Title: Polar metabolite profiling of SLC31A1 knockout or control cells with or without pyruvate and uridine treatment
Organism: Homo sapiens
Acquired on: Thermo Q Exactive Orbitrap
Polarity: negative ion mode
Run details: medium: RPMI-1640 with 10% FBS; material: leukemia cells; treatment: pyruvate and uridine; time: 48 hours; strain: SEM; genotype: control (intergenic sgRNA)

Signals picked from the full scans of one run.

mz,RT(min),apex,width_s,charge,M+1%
207.015,11.90,1.0e6,17,-,-
135.986,11.90,8.2e5,15,-,-
125.007,11.90,8.0e5,20,-,-
198.062,11.90,6.3e5,14,-,-
124.994,11.90,4.7e5,15,-,-
338.989,11.90,4.4e5,20,1,18
219.969,11.90,2.5e5,20,-,-
168.984,11.90,2.3e5,21,-,-
197.971,11.90,2.3e5,9,-,-
167.989,11.90,1.6e5,15,-,-
136.994,11.92,1.3e6,18,-,-
321.047,11.92,4.1e5,27,-,-
154.048,11.92,3.4e5,12,-,-
139.994,11.92,2.8e5,14,-,-
96.004,11.92,2.5e5,17,-,-
124.998,11.92,1.9e5,11,-,-
164.018,11.92,1.8e5,11,-,-
143.108,11.92,1.7e5,350,-,-
236.998,11.92,1.5e5,29,-,-
647.087,11.92,1.4e5,13,-,-
126.986,11.92,1.2e5,12,-,-
300.036,11.92,1.1e5,25,-,-
439.074,11.92,9.7e4,9,-,-
94.996,11.92,8.7e4,9,-,-
539.126,11.92,8.5e4,5,-,-
297.047,11.92,7.9e4,43,-,-
129.056,11.92,7.8e4,14,-,-
353.073,11.92,7.5e4,5,-,-
138.990,11.92,7.3e4,9,-,-
309.965,11.94,1.1e5,14,-,-
197.994,11.95,1.3e6,17,-,-
80.965,11.95,1.2e6,112,-,-
226.018,11.95,7.2e5,85,-,-
154.002,11.95,6.7e5,20,-,-
154.005,11.95,3.1e5,20,-,-
153.944,11.95,1.9e5,6,-,-
161.036,11.95,1.5e5,35,-,-
110.000,11.95,1.4e5,17,-,-
123.994,11.95,1.2e5,15,-,-
199.171,11.95,9.9e4,354,-,-
